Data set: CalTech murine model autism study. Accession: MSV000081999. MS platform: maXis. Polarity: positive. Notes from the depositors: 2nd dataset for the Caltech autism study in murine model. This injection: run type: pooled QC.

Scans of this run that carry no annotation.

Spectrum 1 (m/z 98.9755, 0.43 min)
**> 10 %** 98.9761
**≤ 10 %** 98.9122	98.0611

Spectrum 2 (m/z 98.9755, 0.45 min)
**> 10 %** 98.9743
**≤ 10 %** 99.1805

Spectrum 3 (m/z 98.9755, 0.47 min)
**> 10 %** 98.9759
**≤ 10 %** 98.5087

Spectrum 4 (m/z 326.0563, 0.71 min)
**> 10 %** 326.0561	285.0382	256.9727	222.0571	215.9983	211.0679	203.0723	186.0046	182.9901	181.0323	136.0601	130.0484	121.9973	121.0112

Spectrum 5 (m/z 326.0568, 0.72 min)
**> 10 %** 326.0571	211.0720	205.0356
**≤ 10 %** 284.2665	282.9318	277.0055	239.0285	233.0201	185.0183	161.0251	149.9592	130.0453	121.9987	81.0330

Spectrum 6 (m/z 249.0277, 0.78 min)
**> 10 %** 226.9911	207.0182	206.9825	189.0096	177.0208	161.0119	136.0604
**≤ 10 %** 225.0292	221.0469	195.0112	190.0071	134.9970	130.8897	99.9782

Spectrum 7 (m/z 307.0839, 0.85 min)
**> 10 %** 307.0837	238.0504	235.0185	207.0151	191.0281	189.0123	179.0479	178.9871	177.0315	135.0346	130.0478	98.9795	84.0427	76.0351

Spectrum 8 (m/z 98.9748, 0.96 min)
**> 10 %** 98.9750
**≤ 10 %** 97.9677

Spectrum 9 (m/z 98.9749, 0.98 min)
**> 10 %** 98.9755

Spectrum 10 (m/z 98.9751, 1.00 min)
**> 10 %** 98.9752
**≤ 10 %** 97.9890

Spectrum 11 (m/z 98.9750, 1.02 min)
**> 10 %** 98.9758
**≤ 10 %** 74.9522

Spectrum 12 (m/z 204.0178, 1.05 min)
**> 10 %** 195.0175	176.9873	163.0202	162.9856	158.9941	158.9743	158.0124	157.9793	145.0073	142.9542	140.0031	132.9562	98.9741	84.9581

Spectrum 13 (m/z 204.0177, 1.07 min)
**> 10 %** 199.0155	195.0194	176.9904	163.0285	162.9898	158.9718	158.0096	143.0848	142.9542	134.9970	132.9615	131.9955	116.9860	98.9750

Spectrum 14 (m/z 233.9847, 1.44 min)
**> 10 %** 211.0064	209.9823	207.0179	193.0468	192.9802	191.9709	174.9672	156.9631	155.9731	150.9687	132.9585	129.0538	107.9285	85.0282

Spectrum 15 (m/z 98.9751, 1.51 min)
**> 10 %** 98.9752
**≤ 10 %** 97.9712

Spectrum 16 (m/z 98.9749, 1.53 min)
**> 10 %** 98.9747
**≤ 10 %** 99.0524	99.0300

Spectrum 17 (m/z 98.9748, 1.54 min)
**> 10 %** 98.9745
**≤ 10 %** 87.0051

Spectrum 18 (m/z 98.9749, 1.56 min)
**> 10 %** 98.9740
**≤ 10 %** 98.0568

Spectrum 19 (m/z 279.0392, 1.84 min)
**> 10 %** 237.0262	218.1113	218.0064	209.0028	196.0155	195.0172	177.0060	174.9903	173.0132	158.9954	155.9821	149.0182	133.9662	98.9750

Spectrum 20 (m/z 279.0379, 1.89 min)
**> 10 %** 237.0932	237.0249	219.0202	213.0264	207.0242	195.1221	195.0179	189.0086	177.0071	158.9985	158.0089	116.9752	98.9736
**≤ 10 %** 196.0191

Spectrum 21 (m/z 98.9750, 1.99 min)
**> 10 %** 98.9753
**≤ 10 %** 82.9183

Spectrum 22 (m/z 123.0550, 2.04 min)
**> 10 %** 123.0546	80.0482

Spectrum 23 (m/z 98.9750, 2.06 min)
**> 10 %** 98.9748

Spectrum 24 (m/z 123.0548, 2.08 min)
**> 10 %** 123.0549	80.0506

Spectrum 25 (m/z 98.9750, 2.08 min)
**> 10 %** 98.9756
**≤ 10 %** 99.0540	98.0965	98.0640

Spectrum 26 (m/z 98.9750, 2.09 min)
**> 10 %** 98.9754
**≤ 10 %** 98.0607

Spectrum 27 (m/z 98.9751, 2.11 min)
**> 10 %** 98.9748
**≤ 10 %** 99.0051	97.9676

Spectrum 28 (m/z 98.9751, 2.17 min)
**> 10 %** 98.9752
**≤ 10 %** 81.0328

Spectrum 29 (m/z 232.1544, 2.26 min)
**> 10 %** 232.1514	209.9761	85.0286
**≤ 10 %** 192.9765	190.9628	173.0703	172.9910	164.9858	158.0094	148.9820	147.9906	146.9689	132.9574	132.0999

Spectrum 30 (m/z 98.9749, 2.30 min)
**> 10 %** 98.9743
**≤ 10 %** 98.8891

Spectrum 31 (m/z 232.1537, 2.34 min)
**> 10 %** 232.1567	207.9901	201.0231	193.1083	191.9811	190.9630	179.0205	132.9545	86.0944	85.0269
**≤ 10 %** 192.9723	175.0157	164.9767	131.9506

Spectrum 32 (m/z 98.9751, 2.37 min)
**> 10 %** 98.9750
**≤ 10 %** 87.0034

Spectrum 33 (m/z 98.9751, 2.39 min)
**> 10 %** 98.9756

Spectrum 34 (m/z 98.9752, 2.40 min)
**> 10 %** 98.9743
**≤ 10 %** 96.8074	87.0061

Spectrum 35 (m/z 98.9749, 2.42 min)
**> 10 %** 98.9748
**≤ 10 %** 81.9641

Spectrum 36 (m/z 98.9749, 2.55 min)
**> 10 %** 98.9737
**≤ 10 %** 82.4112

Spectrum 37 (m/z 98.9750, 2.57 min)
**> 10 %** 98.9744
**≤ 10 %** 89.1503

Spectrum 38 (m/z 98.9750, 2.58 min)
**> 10 %** 98.9754
**≤ 10 %** 99.0427	98.5919

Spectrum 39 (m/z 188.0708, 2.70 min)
**> 10 %** 188.0734	178.0194	165.0075	164.0555	164.0346	146.0597	143.0895	143.0062	135.0160	128.9815	116.9865	100.9767	98.9736	86.0683

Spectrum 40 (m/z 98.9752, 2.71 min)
**> 10 %** 98.9753
**≤ 10 %** 88.0173

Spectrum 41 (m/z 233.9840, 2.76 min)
**> 10 %** 225.0320	209.9783	207.0159	192.9770	191.9956	191.9687	188.9915	182.0358	174.9689	156.9574	150.9676	132.9601	127.0126	116.9884

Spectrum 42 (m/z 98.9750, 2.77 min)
**> 10 %** 98.9749
**≤ 10 %** 98.9982	98.9515	97.9952

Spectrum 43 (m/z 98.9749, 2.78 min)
**> 10 %** 98.9743
**≤ 10 %** 99.0415

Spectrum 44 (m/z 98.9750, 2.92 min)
**> 10 %** 98.9755
**≤ 10 %** 89.9385

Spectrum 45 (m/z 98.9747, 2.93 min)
**> 10 %** 98.9743
**≤ 10 %** 79.7011

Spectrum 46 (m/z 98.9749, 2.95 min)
**> 10 %** 98.9756	87.0029
**≤ 10 %** 88.0209

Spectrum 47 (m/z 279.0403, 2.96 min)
**> 10 %** 255.1200	237.0273	236.9892	220.0200	214.9544	212.0344	206.9324	195.0188	193.9500	177.0053	158.9994	116.9841	98.9749
**≤ 10 %** 258.9540

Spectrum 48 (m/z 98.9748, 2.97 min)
**> 10 %** 98.9744	98.5113
**≤ 10 %** 97.9919

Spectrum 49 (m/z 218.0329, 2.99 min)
**> 10 %** 195.0163	193.9670	177.0082	174.9869	173.9865	165.0135	158.9958	158.0083	140.0044	116.9849	98.9748
**≤ 10 %** 134.9611	116.0374	111.0847

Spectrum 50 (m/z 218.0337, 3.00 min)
**> 10 %** 218.0341	195.0165	177.0075	173.9834	158.9944	158.0117	139.9993	134.9981	116.9867	98.9747
**≤ 10 %** 206.1523	176.9612	164.9984	158.9367

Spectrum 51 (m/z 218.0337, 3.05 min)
**> 10 %** 211.0287	200.9735	197.1185	195.0177	194.9943	177.0053	176.0192	175.9924	158.9969	156.9719	134.9971	116.9855	110.9757	98.9746

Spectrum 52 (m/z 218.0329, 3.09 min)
**> 10 %** 200.0291	198.9764	195.9629	195.0166	189.9469	180.9776	177.0046	174.9862	158.9957	158.0045	156.9821	134.9949	116.9883	98.9752

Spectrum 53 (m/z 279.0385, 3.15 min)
**> 10 %** 248.0206	237.0279	219.9467	219.0096	213.1322	212.1346	195.0200	190.9719	177.0062	159.0015	149.0243	117.9920	105.0327	98.9769

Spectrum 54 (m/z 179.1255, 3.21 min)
**> 10 %** 179.1272	176.0226	140.0006	119.0496	118.9247	106.0399	99.9770	98.9734	92.0579	91.0501	84.9604

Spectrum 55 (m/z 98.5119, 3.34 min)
**> 10 %** 87.0046	86.0047	77.9975

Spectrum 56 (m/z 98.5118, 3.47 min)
**> 10 %** 97.0108	96.0096	90.9473	88.0271	88.0053	87.0023	77.9971

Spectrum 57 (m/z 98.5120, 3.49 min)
**> 10 %** 96.0078	87.0035	86.0004	77.9980

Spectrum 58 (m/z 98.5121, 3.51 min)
**> 10 %** 96.9999	96.0105	95.0112	88.9530	87.0254	87.0025

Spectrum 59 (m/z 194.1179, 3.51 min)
**> 10 %** 194.1148	153.9618	135.0470
**≤ 10 %** 174.9980	169.9948	168.9464	164.9862	158.9934	158.0885	153.9774	136.9550	136.0537	109.9863	98.9772

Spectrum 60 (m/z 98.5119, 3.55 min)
**> 10 %** 98.5098	96.5296	96.0098	89.5097	87.0042

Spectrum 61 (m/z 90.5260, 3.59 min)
**> 10 %** 87.0042
**≤ 10 %** 88.0276	88.0072	79.0162

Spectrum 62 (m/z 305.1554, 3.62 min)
**> 10 %** 305.1567	283.1632	278.9433	240.0004	238.0338	227.9793	220.0096	210.9462	185.0998	184.0226	165.9643	136.0616	131.9933
**≤ 10 %** 129.0253

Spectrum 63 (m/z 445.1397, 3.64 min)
**> 10 %** 445.1358	391.9845	385.9528	384.7033	378.9530	374.6832	370.1003	326.0783	316.9908	316.0997	299.1068	250.8646	213.0751	162.0167

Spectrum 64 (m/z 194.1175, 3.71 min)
**> 10 %** 194.1152	182.0649	176.0283	171.9882	162.0509	158.9892	153.0127	151.9360	148.9736	136.9363	135.0447	135.0032	130.9636	98.9695

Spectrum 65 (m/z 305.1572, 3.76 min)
**> 10 %** 303.1338	283.0829	256.0863	254.1681	253.0129	237.0342	208.9466	193.9867	186.0154	183.0191	157.9632	147.9933	147.0126	113.0637

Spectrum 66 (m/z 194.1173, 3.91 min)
**> 10 %** 194.1151	180.0422	167.0303	153.9793	153.9294	135.0314	106.1113
**≤ 10 %** 188.9287	171.9876	148.9721	139.0726	98.9776	97.9913

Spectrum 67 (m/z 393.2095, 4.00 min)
**> 10 %** 393.2055	380.8842	374.8566	366.9535	341.9705	330.1122	329.1551	328.1270	291.0513	281.8985	243.0908	200.9405	183.1542	146.0575

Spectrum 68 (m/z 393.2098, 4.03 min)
**> 10 %** 393.2096	333.6840	161.0851
**≤ 10 %** 373.9079	349.0297	331.1798	313.1702	232.9647	231.9591	211.0202	187.0568	166.0533	101.0690	95.0859

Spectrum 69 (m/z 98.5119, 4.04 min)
**> 10 %** 96.0088	95.0319	90.0087	87.0043	77.9982

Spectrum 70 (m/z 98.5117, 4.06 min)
**> 10 %** 96.0273	96.0085	87.0052	78.0004

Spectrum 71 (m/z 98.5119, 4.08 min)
**> 10 %** 96.0107	87.0039

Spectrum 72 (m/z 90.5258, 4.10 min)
**> 10 %** 88.0219	87.0036	82.9935
**≤ 10 %** 89.0233	88.0011	79.0820	79.0359	77.9955

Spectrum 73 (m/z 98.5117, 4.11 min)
**> 10 %** 96.0105	87.0051	76.0095

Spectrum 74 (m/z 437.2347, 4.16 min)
**> 10 %** 437.2321
**≤ 10 %** 430.2871	417.1528	395.1016	370.0977	356.6506	328.0281	313.2082	280.9464	268.1284	241.9587	145.0639	142.9293	140.9971

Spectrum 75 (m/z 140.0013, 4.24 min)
**> 10 %** 137.0277	129.0184	128.9500	116.9853	109.1167	98.9740	79.0195
**≤ 10 %** 140.0049	131.9702	120.9875	116.0405	113.9584	98.9509

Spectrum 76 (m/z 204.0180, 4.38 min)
**> 10 %** 187.0869	181.0609	181.0248	180.9535	179.1234	173.9792	162.9833	158.0993	157.9926	145.0658	141.0026	127.0942	123.9627	121.9624

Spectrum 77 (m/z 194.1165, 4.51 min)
**> 10 %** 194.1149	188.9682	184.9500	173.0561	165.0103	135.0421	131.0501	116.9986
**≤ 10 %** 187.0077	176.0163	170.9406	169.1057	128.9946	110.9772

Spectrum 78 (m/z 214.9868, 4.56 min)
**> 10 %** 210.9782	209.9806	191.9723	172.9581	155.0381	142.9536	133.9724	132.9605	132.1695	131.9115	99.9833
**≤ 10 %** 171.0479	164.9490	149.9647

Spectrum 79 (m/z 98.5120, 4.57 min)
**> 10 %** 96.0118	87.0053	82.9972	77.9987

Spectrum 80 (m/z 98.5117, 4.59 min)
**> 10 %** 96.0065	95.0303	90.9475	87.0034	77.9988

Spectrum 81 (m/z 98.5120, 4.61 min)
**> 10 %** 96.0987	96.0086	88.0054	87.0033	77.9984

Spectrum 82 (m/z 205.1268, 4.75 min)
**> 10 %** 205.1286	194.2204	183.0282	158.0089	141.9804	127.0923	104.9872	103.0181	84.9582
**≤ 10 %** 175.9781	164.0018	163.1132	148.0578	140.9622

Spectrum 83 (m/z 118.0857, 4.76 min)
**> 10 %** 118.0877	116.0009	115.0412
**≤ 10 %** 116.0297	98.0025

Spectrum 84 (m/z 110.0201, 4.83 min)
**> 10 %** 100.0326	99.0139	98.0113	96.0090	92.8974	87.0045	86.0069
**≤ 10 %** 98.1358

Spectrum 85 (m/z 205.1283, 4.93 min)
**> 10 %** 205.1294	187.0641	178.1171	163.1163	162.9794	132.9766
**≤ 10 %** 183.0186	176.9738	170.1199	157.9617	156.0485	148.9901	139.0692	103.0141

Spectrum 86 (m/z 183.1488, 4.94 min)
**> 10 %** 183.1507	156.1361	141.9595
**≤ 10 %** 178.9742	178.1362	177.9553	160.9877	158.9973	158.9733	157.1431	143.9604	98.9747	97.9712	85.0635

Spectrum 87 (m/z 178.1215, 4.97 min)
**> 10 %** 178.1245	176.0724	158.0013	132.0210	115.9838	105.0682	98.9737
**≤ 10 %** 140.9958	135.9685	131.0889	124.9643

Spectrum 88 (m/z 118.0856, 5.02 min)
**> 10 %** 118.0840	98.9768	81.0105
**≤ 10 %** 99.9785	91.0519

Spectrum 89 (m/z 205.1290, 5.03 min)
**> 10 %** 205.1287	179.0294	174.0893	170.0770	165.0140	163.0190	145.1029	140.9711	121.9697	99.0628
**≤ 10 %** 201.0161	162.0440	130.9998	127.0985

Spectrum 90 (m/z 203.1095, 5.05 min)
**> 10 %** 203.1080	185.0996	158.9751	155.0605	133.0998	121.0324	117.0690
**≤ 10 %** 185.0432	180.9813	180.0104	161.0954	157.0065	132.1004	116.9879

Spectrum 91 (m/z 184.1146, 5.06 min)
**> 10 %** 184.1151	179.1109	177.9622	163.0067	162.1045	161.1009	159.9687	156.1360	143.0908	142.9739	141.9584	125.0783	119.9612	105.0281
